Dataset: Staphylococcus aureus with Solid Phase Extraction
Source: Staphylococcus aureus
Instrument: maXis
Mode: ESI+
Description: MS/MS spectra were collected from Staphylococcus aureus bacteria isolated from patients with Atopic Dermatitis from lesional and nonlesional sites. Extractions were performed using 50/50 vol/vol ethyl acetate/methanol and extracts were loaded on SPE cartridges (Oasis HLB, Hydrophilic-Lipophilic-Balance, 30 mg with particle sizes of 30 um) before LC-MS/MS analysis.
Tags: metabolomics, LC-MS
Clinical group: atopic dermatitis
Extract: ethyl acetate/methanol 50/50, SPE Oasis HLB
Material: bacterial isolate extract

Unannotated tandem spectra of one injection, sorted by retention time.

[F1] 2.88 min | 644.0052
{127.0770, 41},{173.1277, 18},{245.1291, 17},{326.2001, 28},{327.1598, 30},{342.1758, 12},{350.1606, 25},{351.1387, 15},{355.1822, 13},{412.1653, 25},{413.2547, 16},{420.1935, 18},{429.2488, 38},{447.2176, 100},{468.1996, 17},{498.9642, 26},{545.7928, 18},{602.0406, 14}

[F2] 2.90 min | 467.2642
{133.0609, 16},{169.1247, 20},{176.1040, 19},{209.0979, 20},{213.1188, 15},{227.1366, 15},{241.0746, 10},{244.0935, 14},{297.1576, 12},{343.0922, 17},{350.1448, 10},{358.8250, 11},{382.1988, 17},{384.2182, 10},{433.1449, 12},{443.1646, 15},{463.1099, 8},{467.2647, 100}

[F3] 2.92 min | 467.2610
{90.8645, 7},{245.1550, 12},{257.1206, 24},{266.1251, 17},{290.2039, 13},{301.1259, 15},{354.1278, 22},{356.8182, 21},{367.2507, 13},{382.0755, 22},{382.1994, 48},{392.2574, 12},{429.2448, 11},{431.2136, 21},{467.2574, 100}

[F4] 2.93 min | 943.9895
{260.1165, 5},{315.0324, 8},{336.1078, 6},{360.1855, 10},{386.3505, 6},{400.4001, 6},{437.1443, 7},{480.9927, 6},{489.1989, 7},{536.2000, 5},{565.9609, 5},{619.1806, 6},{658.0165, 5},{659.9750, 7},{685.1931, 4},{745.9097, 3},{901.9611, 9},{943.9921, 100}

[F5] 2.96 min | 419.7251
{127.0856, 5},{183.1382, 7},{186.9533, 5},{213.0760, 5},{217.1241, 19},{230.0815, 5},{230.1116, 100},{231.1162, 12},{245.1409, 10},{246.1224, 5},{252.1294, 9},{279.1642, 5},{285.1984, 8},{337.2209, 11},{338.2252, 7},{354.1300, 5},{365.2250, 12},{401.2223, 6}

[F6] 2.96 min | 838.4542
{183.1445, 29},{230.1153, 14},{252.1415, 21},{253.1384, 11},{323.1793, 12},{337.2248, 33},{338.2217, 27},{365.2229, 47},{367.2308, 17},{594.3196, 50},{595.3271, 15},{609.3409, 15},{723.3619, 11},{789.9869, 12},{808.0356, 13},{835.9995, 13},{836.0310, 13},{838.4489, 100}

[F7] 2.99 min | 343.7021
{120.0778, 5},{142.1009, 5},{169.0807, 4},{169.1076, 8},{183.1533, 6},{186.1320, 11},{197.1003, 9},{214.1303, 25},{229.1541, 100},{230.1574, 18},{294.1471, 5},{310.1913, 5},{311.1825, 7}

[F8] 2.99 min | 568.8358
{129.0989, 8},{213.0894, 7},{226.1167, 16},{228.1713, 7},{230.1127, 100},{231.1140, 13},{243.1265, 5},{339.2089, 5},{468.2448, 11}

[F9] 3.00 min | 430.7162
{167.0720, 34},{199.1440, 20},{212.0982, 31},{217.1323, 95},{218.1389, 66},{230.1029, 44},{230.1233, 29},{233.0480, 31},{245.1271, 100},{246.1219, 44},{258.1028, 24},{289.1006, 36},{310.1477, 20},{359.2059, 74},{360.2085, 20},{393.2968, 31},{428.2290, 24},{430.7195, 54}

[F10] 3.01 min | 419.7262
{183.1456, 21},{213.0876, 9},{217.1293, 4},{230.1126, 100},{231.1130, 7},{245.1221, 14},{252.1330, 9},{337.2220, 16},{365.2198, 22},{399.2017, 7}

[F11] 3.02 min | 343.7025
{98.0626, 38},{120.0802, 38},{139.0663, 31},{169.1061, 55},{171.1133, 26},{180.0770, 34},{186.1453, 55},{197.1086, 25},{214.1311, 29},{216.0776, 25},{218.1327, 26},{228.0293, 28},{229.1529, 100},{230.1565, 67},{235.1528, 27},{253.1329, 36},{256.9437, 28},{270.9766, 29}

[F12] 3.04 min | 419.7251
{120.0789, 15},{173.1249, 22},{183.1510, 48},{186.1111, 21},{196.0854, 11},{213.0859, 18},{217.1309, 17},{230.1159, 100},{231.0770, 11},{231.1088, 20},{257.1303, 17},{299.0005, 15},{302.1465, 12},{337.2220, 17},{366.2017, 17},{377.1773, 12},{398.1924, 14},{399.2013, 35}

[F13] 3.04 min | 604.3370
{101.0698, 18},{130.0433, 8},{147.0722, 14},{226.1182, 28},{230.1194, 8},{248.1210, 31},{258.1078, 19},{308.1927, 16},{339.2033, 12},{340.1621, 33},{340.1969, 7},{341.1667, 11},{357.1883, 17},{409.2480, 8},{508.3196, 11},{555.2633, 10},{555.3116, 100},{556.3140, 29}

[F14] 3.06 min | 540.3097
{86.0940, 4},{141.1001, 6},{183.1160, 8},{183.1475, 11},{200.1377, 46},{211.1415, 5},{215.1365, 100},{216.1407, 13},{228.1342, 34},{294.1750, 6},{308.1954, 13},{312.1953, 5},{316.1867, 27},{317.1873, 6},{422.2423, 5},{426.2675, 7},{537.3226, 4}

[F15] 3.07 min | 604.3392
{173.1304, 18},{226.1152, 57},{230.1087, 18},{233.0033, 21},{243.1446, 19},{248.1258, 55},{263.1246, 27},{308.1624, 24},{312.1848, 33},{340.1603, 55},{391.1928, 20},{453.2392, 46},{513.2680, 21},{520.2827, 24},{549.3122, 18},{555.3098, 100},{556.2487, 20},{556.3154, 45}

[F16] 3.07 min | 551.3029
{129.0903, 18},{183.1131, 26},{200.1415, 100},{200.9577, 15},{202.1460, 16},{215.1377, 77},{228.1366, 44},{229.1573, 17},{230.1625, 16},{237.1174, 15},{250.1188, 26},{294.1979, 18},{326.2017, 32},{347.0572, 18},{354.1527, 15},{432.9322, 17},{474.2363, 18},{487.2557, 15}

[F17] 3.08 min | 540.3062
{126.0918, 6},{181.0953, 9},{183.1521, 6},{200.1364, 47},{201.1452, 8},{215.1357, 100},{216.1423, 8},{228.1331, 23},{229.1384, 8},{283.6902, 6},{312.9583, 8},{316.1857, 15},{325.1827, 6},{391.2292, 6},{410.2060, 10},{410.2514, 6},{428.2635, 6},{535.3130, 10}

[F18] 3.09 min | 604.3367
{126.0581, 19},{201.1415, 15},{205.1072, 15},{226.1173, 28},{227.1257, 15},{243.1089, 22},{248.0968, 22},{249.1333, 31},{318.1470, 19},{340.1621, 67},{403.1456, 19},{404.1998, 15},{453.1822, 15},{522.3414, 15},{537.3184, 18},{538.3185, 21},{555.3107, 100},{556.3204, 32}

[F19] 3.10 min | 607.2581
{147.0704, 50},{148.0708, 22},{183.1152, 22},{185.0872, 18},{200.1368, 18},{230.1162, 24},{248.1260, 36},{249.1136, 18},{294.2064, 24},{312.1637, 19},{329.1860, 20},{340.1606, 34},{409.2502, 22},{431.1831, 22},{459.2603, 25},{513.2977, 25},{555.3117, 100},{556.3203, 35}

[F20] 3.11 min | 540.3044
{87.0929, 11},{110.0720, 11},{141.0985, 13},{169.0615, 11},{184.0992, 12},{195.1111, 11},{200.1398, 27},{211.1397, 26},{211.1582, 15},{215.1393, 100},{216.1381, 14},{228.1339, 40},{245.1353, 15},{298.1815, 13},{308.1943, 15},{316.1817, 16},{394.2577, 12},{427.2529, 22}

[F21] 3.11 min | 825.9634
{187.1075, 14},{218.0114, 10},{241.1425, 11},{250.9139, 12},{252.8790, 9},{268.8674, 8},{289.9302, 10},{315.9008, 9},{322.9340, 10},{413.9268, 11},{521.2603, 16},{631.2341, 10},{719.4911, 8},{733.3060, 15},{741.3648, 8},{803.2160, 11},{823.0396, 12},{825.9675, 100}

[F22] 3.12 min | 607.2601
{116.0680, 56},{195.1116, 100},{227.1047, 55},{230.1214, 33},{243.1395, 33},{245.1090, 48},{253.0376, 37},{315.0876, 31},{403.1602, 62},{422.1461, 32},{423.2140, 50},{453.2417, 35},{458.2681, 43},{493.2694, 41},{538.3019, 72},{549.4100, 34},{555.3113, 46},{593.3086, 37}

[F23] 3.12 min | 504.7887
{115.0938, 5},{157.1305, 6},{166.0813, 5},{171.1133, 5},{181.1007, 4},{183.1540, 4},{202.1321, 5},{216.1153, 5},{226.1129, 12},{230.0686, 8},{230.1112, 100},{243.1374, 5},{259.0993, 5},{339.1890, 5},{394.8837, 5},{410.2652, 7},{448.2317, 5},{450.2231, 5}

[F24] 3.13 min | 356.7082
{165.1177, 11},{166.0911, 9},{180.0801, 14},{180.1129, 17},{181.0955, 11},{183.1156, 17},{212.1582, 10},{217.1246, 15},{223.1102, 14},{229.1511, 100},{240.1567, 23},{241.1419, 9},{243.1527, 9},{245.1729, 14},{291.1570, 15},{300.1661, 9},{321.1762, 11},{337.1902, 13}

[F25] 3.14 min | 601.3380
{127.0882, 72},{155.0784, 30},{183.1509, 38},{185.1528, 28},{194.0685, 27},{211.1439, 40},{226.1225, 33},{241.0527, 36},{250.1819, 31},{253.1210, 30},{277.1633, 51},{279.9473, 28},{300.1947, 100},{301.1935, 89},{409.2298, 33},{439.2963, 27},{440.2553, 34},{555.1790, 37}

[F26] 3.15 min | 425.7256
{116.0653, 14},{181.0638, 11},{183.1576, 8},{201.0175, 14},{229.1306, 9},{229.1531, 11},{230.1115, 100},{231.1254, 17},{245.1359, 11},{250.9627, 7},{264.1405, 18},{267.1591, 16},{314.1448, 9},{350.2235, 5},{357.2171, 9},{380.9882, 6},{411.1979, 8},{412.2209, 6}

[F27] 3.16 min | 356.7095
{109.0995, 11},{156.0441, 10},{180.0836, 20},{181.0972, 9},{183.1493, 14},{197.1010, 10},{224.1208, 9},{229.1181, 15},{229.1539, 100},{230.1573, 9},{234.1020, 10},{240.1458, 14},{291.1701, 15},{292.1787, 10},{300.1717, 12},{309.0435, 8},{321.2051, 14},{337.1940, 22}

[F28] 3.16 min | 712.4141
{106.0462, 14},{185.1188, 9},{216.0969, 9},{235.1118, 10},{244.1304, 12},{266.1181, 10},{276.8866, 9},{296.0786, 13},{320.1612, 9},{340.1385, 10},{341.1878, 12},{439.2509, 13},{439.3167, 12},{468.2195, 18},{612.2638, 10},{653.2952, 13},{670.3806, 12},{712.4097, 100}

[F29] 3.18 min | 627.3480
{155.0651, 16},{191.0710, 14},{217.0921, 15},{217.1326, 28},{229.1525, 54},{230.1573, 18},{245.0307, 14},{252.1432, 25},{286.1746, 26},{382.0781, 18},{383.2312, 86},{384.2384, 29},{465.2170, 16},{473.2705, 15},{529.2871, 20},{530.2965, 15},{532.2944, 20},{627.3557, 100}

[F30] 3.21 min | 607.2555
{116.0709, 7},{179.0975, 7},{184.1594, 9},{190.0635, 6},{211.1516, 10},{213.0680, 7},{229.1496, 14},{231.1002, 8},{245.1257, 9},{299.1205, 8},{326.2036, 9},{327.2012, 7},{345.1628, 9},{403.1586, 8},{417.1836, 8},{418.1695, 6},{566.2654, 9},{607.2571, 100}

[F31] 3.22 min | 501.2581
{183.1453, 6},{201.1249, 4},{213.0855, 12},{214.0922, 5},{230.1133, 100},{231.1148, 8},{233.1269, 6},{261.1216, 4},{337.2184, 7}

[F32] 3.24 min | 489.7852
{173.1279, 17},{195.1035, 12},{198.1118, 14},{201.1194, 29},{226.1203, 20},{227.9513, 12},{229.1538, 83},{230.1565, 34},{237.0874, 11},{287.1826, 18},{308.1537, 13},{326.2081, 100},{327.2155, 19},{328.2122, 24},{340.1519, 52},{372.1932, 11},{425.2483, 21},{453.2404, 33}

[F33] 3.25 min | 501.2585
{116.0706, 6},{173.1270, 10},{183.1615, 4},{201.1249, 10},{215.1338, 7},{226.1159, 6},{230.1114, 100},{231.1136, 9},{233.1284, 5},{246.1289, 6},{268.1546, 4},{269.1701, 5},{337.2220, 5},{365.2133, 4}

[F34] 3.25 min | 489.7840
{112.1169, 7},{120.0858, 10},{128.0741, 6},{157.0730, 7},{171.1117, 5},{173.1257, 31},{201.1157, 8},{226.1053, 5},{226.1241, 9},{229.1563, 36},{230.1385, 5},{243.1090, 11},{298.1496, 6},{298.1795, 8},{320.1662, 6},{326.2064, 100},{327.2076, 19},{453.2458, 11}

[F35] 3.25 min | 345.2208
{110.0719, 22},{116.0682, 26},{165.1333, 5},{172.1411, 6},{178.1328, 14},{189.1103, 10},{206.1328, 12},{207.1541, 7},{223.1536, 22},{224.1584, 8},{229.1542, 95},{230.1549, 11},{231.1679, 7},{251.1154, 8},{251.1496, 100},{319.1968, 8},{323.0827, 6},{330.1972, 5}

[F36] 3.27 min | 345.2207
{110.0718, 13},{178.1325, 9},{183.1509, 11},{223.1551, 27},{229.1533, 100},{230.1556, 16},{251.1502, 39},{252.1499, 8},{319.2115, 6}

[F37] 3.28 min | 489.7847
{173.1341, 33},{199.1400, 18},{201.1225, 22},{203.1014, 16},{227.1215, 16},{229.1534, 83},{253.1291, 19},{313.1638, 16},{326.1368, 15},{326.1609, 16},{326.2023, 100},{327.2068, 42},{327.2378, 22},{328.2171, 16},{340.1641, 32},{409.2373, 20},{439.2817, 16},{453.2505, 24}

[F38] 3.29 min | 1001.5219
{83.0201, 31},{167.0273, 27},{207.0887, 26},{240.1673, 49},{340.1600, 31},{342.1757, 28},{365.2202, 55},{451.2025, 31},{476.2733, 32},{508.1647, 27},{550.7043, 31},{554.3270, 26},{594.3203, 57},{647.3797, 29},{713.8074, 42},{761.1492, 28},{944.0042, 100},{944.9982, 59}

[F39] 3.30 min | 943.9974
{110.0703, 10},{226.1218, 7},{261.1302, 9},{266.1187, 9},{420.2007, 10},{474.2065, 10},{476.2070, 10},{487.2517, 7},{537.2562, 7},{550.2337, 8},{648.3096, 9},{657.9594, 10},{697.1478, 8},{790.3126, 10},{796.2668, 8},{825.9528, 7},{913.3556, 8},{943.9972, 100}

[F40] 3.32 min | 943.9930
{169.0958, 9},{205.1006, 7},{238.0718, 12},{281.0961, 7},{370.7881, 8},{406.0222, 10},{454.2441, 11},{461.2912, 7},{466.2108, 12},{504.1576, 9},{565.9489, 7},{577.0864, 7},{593.3873, 7},{621.9990, 6},{663.2064, 9},{790.9464, 8},{929.5180, 8},{943.9877, 100}

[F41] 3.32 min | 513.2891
{120.0745, 5},{171.1474, 32},{195.1105, 5},{199.1434, 32},{217.1310, 10},{233.1632, 10},{245.1127, 100},{246.1180, 14},{247.1195, 5},{342.1831, 14},{358.2100, 4},{359.2058, 5},{373.1673, 6},{427.2678, 8},{455.2505, 4},{472.2819, 5}

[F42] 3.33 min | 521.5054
{171.1349, 18},{199.1434, 100},{229.9266, 17},{236.1155, 16},{238.0252, 17},{244.1230, 17},{245.1092, 43},{282.1472, 17},{316.1446, 19},{321.1024, 19},{336.1713, 16},{337.2285, 17},{382.1805, 23},{394.9606, 18},{425.2124, 28},{425.7153, 22},{454.9150, 17},{480.2529, 22}

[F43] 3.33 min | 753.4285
{215.1417, 42},{226.1198, 28},{240.1295, 19},{252.1525, 27},{308.1960, 20},{340.1483, 25},{408.7223, 20},{426.2413, 26},{445.2568, 20},{453.2474, 23},{481.7636, 21},{493.2780, 22},{537.2881, 32},{547.3010, 25},{638.3870, 24},{653.3586, 100},{654.3586, 36},{751.3609, 19}

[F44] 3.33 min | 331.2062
{167.1227, 22},{171.9110, 5},{229.1328, 28},{233.0587, 16},{249.1561, 21},{267.0219, 26},{271.0898, 17},{325.0422, 7},{329.1477, 14},{331.2108, 100}

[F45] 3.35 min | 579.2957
{183.1465, 6},{212.0957, 14},{229.1533, 100},{230.1559, 12},{238.1178, 9},{343.1979, 6},{346.6860, 5},{375.1649, 8},{401.1949, 5},{402.1779, 6},{403.1995, 8},{408.1875, 6},{440.2579, 19},{449.2145, 5},{498.1914, 6},{534.2220, 8},{564.1077, 6},{579.2926, 9}

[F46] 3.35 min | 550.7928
{116.0694, 7},{133.0602, 5},{136.0759, 5},{183.1505, 8},{211.1464, 6},{213.0864, 14},{217.1346, 10},{230.1135, 100},{231.1148, 11},{235.1438, 18},{245.1323, 9},{252.1363, 8},{263.1364, 20},{337.2179, 15},{338.2260, 7},{360.1912, 5},{365.2156, 10},{399.2049, 6}

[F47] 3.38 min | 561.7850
{136.0765, 23},{157.1039, 29},{217.1363, 49},{230.1055, 47},{231.1653, 22},{235.1430, 100},{236.1308, 23},{245.1247, 39},{245.1426, 30},{263.1320, 68},{268.1583, 28},{337.2094, 25},{343.1833, 27},{345.1731, 25},{359.1759, 23},{430.7152, 40},{453.9382, 22},{485.2263, 26}

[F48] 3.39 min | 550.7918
{133.9651, 5},{155.0775, 5},{183.1535, 7},{213.0823, 5},{217.1342, 5},{230.1132, 100},{231.1120, 14},{235.1443, 6},{245.1242, 10},{252.1406, 7},{263.1385, 10},{324.1429, 4},{337.2152, 5},{365.2199, 10},{507.2560, 4}

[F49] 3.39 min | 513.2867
{120.0858, 10},{181.0983, 6},{199.1446, 13},{227.0840, 6},{245.0579, 6},{245.1138, 100},{245.1850, 7},{246.1238, 8},{305.1864, 7},{330.2323, 7},{341.2256, 6},{342.1797, 12},{344.1850, 6},{400.0771, 8},{441.2370, 7},{451.1349, 8},{455.2563, 8},{511.1682, 7}

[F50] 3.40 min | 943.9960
{106.0478, 10},{198.1330, 9},{213.0919, 9},{218.1476, 16},{258.1106, 9},{332.1512, 10},{341.2281, 8},{358.1565, 10},{409.2275, 8},{521.1840, 8},{538.3192, 8},{544.3187, 9},{545.9219, 8},{559.2407, 8},{565.9645, 9},{648.1819, 8},{790.3946, 12},{944.0020, 100}

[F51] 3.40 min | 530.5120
{120.0818, 22},{143.1208, 37},{203.1138, 31},{203.1359, 17},{203.1534, 15},{217.0607, 22},{229.1544, 17},{284.1423, 22},{302.1662, 22},{303.0687, 13},{330.1396, 95},{331.1458, 16},{363.1804, 13},{415.2299, 19},{443.2362, 100},{444.2355, 19},{445.1841, 21},{471.0463, 19}

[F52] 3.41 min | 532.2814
{86.0993, 12},{160.0441, 14},{203.1138, 13},{203.1369, 41},{217.0595, 7},{284.1474, 12},{302.1538, 55},{304.1595, 8},{330.1142, 6},{330.1499, 100},{331.1523, 12},{415.2433, 7},{443.2315, 44},{444.1505, 7},{444.2411, 12},{445.2514, 8},{511.9940, 7},{532.2855, 8}

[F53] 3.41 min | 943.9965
{310.2229, 20},{345.1625, 13},{430.1792, 19},{455.2365, 15},{551.2060, 20},{577.2374, 15},{629.1163, 19},{655.3198, 13},{755.1723, 14},{759.4525, 14},{832.6117, 14},{833.4615, 20},{877.2745, 20},{894.9907, 28},{907.4658, 13},{921.9821, 14},{928.9549, 13},{943.9838, 100}

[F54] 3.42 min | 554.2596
{116.0686, 16},{217.1299, 8},{229.1536, 13},{230.1129, 10},{231.1091, 9},{235.1231, 8},{257.0595, 21},{263.1326, 10},{338.1974, 7},{351.1465, 10},{352.1085, 9},{352.1431, 8},{369.1657, 9},{437.2171, 11},{483.2269, 19},{484.2242, 8},{485.2685, 7},{554.2665, 100}

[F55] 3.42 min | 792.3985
{199.1044, 38},{217.1311, 27},{223.1082, 22},{224.1086, 25},{227.1062, 68},{229.1493, 51},{233.1286, 54},{245.1216, 33},{261.1271, 41},{286.1709, 32},{326.1707, 99},{342.1888, 40},{383.2296, 41},{445.2409, 36},{474.2426, 23},{548.2763, 51},{790.4092, 69},{792.4003, 100}

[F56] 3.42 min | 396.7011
{120.0784, 100},{138.0045, 17},{155.0692, 25},{210.0848, 7},{223.1107, 20},{227.0993, 23},{229.1570, 26},{245.1271, 26},{261.1182, 39},{262.1264, 21},{286.1778, 29},{321.9961, 21},{339.2211, 13},{355.2275, 27},{371.1689, 26},{383.2408, 17},{395.1124, 19},{395.1735, 17}

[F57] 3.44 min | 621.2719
{212.1009, 8},{246.9207, 7},{269.9354, 10},{288.9235, 13},{289.9392, 14},{298.1869, 9},{306.9432, 7},{311.9412, 19},{331.9421, 12},{382.1718, 9},{393.9680, 23},{395.9637, 14},{416.9671, 11},{455.9800, 13},{484.9293, 10},{540.0080, 19},{558.0297, 14},{621.2723, 100}

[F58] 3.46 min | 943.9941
{212.1415, 6},{244.1254, 8},{266.1329, 6},{271.0015, 8},{283.1363, 8},{298.1764, 6},{377.0416, 7},{408.1995, 9},{467.2695, 6},{510.1117, 7},{564.1960, 9},{573.3062, 6},{657.9651, 6},{660.2476, 5},{673.1597, 8},{732.0075, 7},{825.9839, 6},{943.9931, 100}

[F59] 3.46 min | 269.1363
{174.8267, 17},{250.1601, 10},{252.0889, 14},{269.1356, 100}

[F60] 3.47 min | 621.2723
{185.1575, 19},{188.9618, 21},{227.9241, 25},{228.9068, 20},{232.9164, 22},{245.9324, 35},{247.9292, 21},{267.9411, 25},{268.9921, 26},{289.9305, 18},{291.9389, 24},{331.9562, 18},{338.2155, 18},{455.9745, 20},{479.0030, 21},{540.0054, 41},{571.2278, 20},{621.2770, 100}

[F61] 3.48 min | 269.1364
{232.0732, 12},{251.1280, 8},{269.1344, 100}

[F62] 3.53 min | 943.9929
{150.9718, 8},{307.1391, 9},{312.2028, 12},{363.1634, 15},{366.1530, 11},{367.0616, 8},{395.2354, 7},{489.9153, 8},{512.2504, 7},{527.2861, 11},{565.9606, 7},{617.2762, 7},{624.2466, 10},{665.3172, 12},{671.4464, 8},{677.9784, 13},{846.3515, 8},{943.9828, 100}

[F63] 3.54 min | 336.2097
{86.0948, 36},{120.0806, 92},{121.0822, 17},{126.0515, 10},{132.1004, 100},{133.1052, 12},{167.1205, 16},{171.1476, 75},{195.1139, 22},{199.1431, 73},{217.1387, 13},{245.1317, 15},{279.1649, 25},{280.1791, 18},{294.1763, 17},{296.1974, 38},{314.1836, 25},{315.1824, 12}

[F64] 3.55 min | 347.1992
{86.1013, 16},{120.0818, 20},{150.0496, 7},{160.0642, 12},{170.1689, 16},{171.1475, 100},{172.1542, 9},{199.0806, 12},{199.1429, 97},{221.1010, 13},{235.0996, 13},{236.1215, 12},{245.1316, 13},{276.1877, 9},{279.1621, 6},{286.8316, 7},{320.1767, 9},{334.1701, 10}

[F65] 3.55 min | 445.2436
{86.0967, 17},{169.1278, 13},{171.1461, 12},{179.0991, 18},{183.1514, 17},{217.1326, 16},{229.1499, 46},{235.1444, 45},{263.1401, 45},{265.1430, 13},{277.8715, 15},{286.1937, 13},{294.1746, 12},{375.9025, 12},{382.8169, 12},{383.2326, 100},{385.2380, 20},{399.1951, 22}

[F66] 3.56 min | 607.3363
{86.0930, 15},{167.0689, 15},{183.1457, 33},{213.0723, 15},{217.1463, 13},{229.1581, 16},{230.0797, 15},{230.1103, 100},{233.1098, 19},{252.1316, 41},{263.0654, 14},{337.2101, 30},{359.1091, 16},{366.2160, 21},{376.2220, 23},{479.9606, 13},{497.2739, 13},{581.3481, 16}

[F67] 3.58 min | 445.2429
{136.0788, 31},{156.0887, 20},{173.1324, 33},{194.1205, 20},{217.1349, 39},{229.1517, 39},{230.1534, 23},{235.1406, 78},{236.1601, 27},{237.1278, 19},{245.1291, 58},{263.1383, 100},{286.1809, 44},{302.1701, 19},{321.1855, 22},{383.2292, 29},{384.1936, 20},{399.2112, 44}

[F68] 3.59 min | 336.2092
{86.0915, 26},{98.0565, 28},{120.0793, 25},{120.8586, 11},{132.1004, 100},{167.1160, 31},{171.1520, 74},{199.1439, 32},{217.1312, 20},{231.0469, 32},{245.1260, 54},{283.0918, 32},{294.1739, 13},{296.1954, 36},{314.1833, 39},{315.1878, 20},{331.2097, 34},{333.2066, 20}

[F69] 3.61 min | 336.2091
{86.0998, 24},{103.0436, 35},{120.0792, 100},{132.0883, 34},{133.1021, 33},{171.1501, 24},{195.1045, 35},{197.1227, 42},{199.1435, 26},{201.0485, 18},{213.1433, 17},{238.9639, 26},{255.0851, 28},{279.1646, 22},{296.1984, 67},{314.1727, 22},{316.1971, 26},{331.2167, 31}

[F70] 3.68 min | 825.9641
{199.1043, 8},{210.9662, 7},{215.1032, 7},{216.9457, 6},{226.1263, 10},{245.8937, 17},{319.9264, 8},{320.8987, 9},{344.1769, 9},{344.9344, 10},{358.8942, 7},{440.2359, 7},{451.9041, 7},{488.9276, 7},{561.9144, 11},{696.0042, 8},{812.3260, 8},{825.9700, 100}

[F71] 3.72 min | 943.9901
{325.0970, 10},{405.0793, 6},{435.2384, 7},{442.4969, 9},{468.9289, 7},{511.0844, 11},{526.8469, 12},{528.2687, 6},{535.1794, 8},{545.9663, 8},{565.9578, 8},{600.4037, 10},{680.9961, 7},{684.2958, 7},{715.9052, 10},{779.4552, 8},{905.5746, 8},{943.9892, 100}

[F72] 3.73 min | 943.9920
{199.0011, 8},{230.9285, 7},{231.1090, 10},{263.1433, 14},{291.0071, 11},{292.0690, 15},{402.1107, 9},{472.1727, 7},{527.8327, 10},{551.2633, 15},{583.3169, 9},{692.2286, 8},{769.3547, 7},{786.3575, 7},{789.9921, 8},{835.9503, 7},{909.2061, 8},{943.9941, 100}

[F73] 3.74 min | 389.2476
{151.9828, 17},{172.9663, 23},{204.0548, 21},{226.9115, 18},{284.9462, 18},{308.1927, 31},{310.1834, 19},{387.2263, 21},{389.2531, 100}

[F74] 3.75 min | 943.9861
{155.0647, 43},{213.1232, 90},{320.1498, 93},{357.2039, 77},{391.1500, 47},{550.8115, 62},{570.2222, 82},{581.7953, 77},{606.6501, 58},{614.7505, 60},{658.8115, 100},{663.0974, 45},{675.3040, 53},{677.9580, 37},{694.7313, 83},{847.9388, 40},{895.6022, 43},{915.5616, 45}
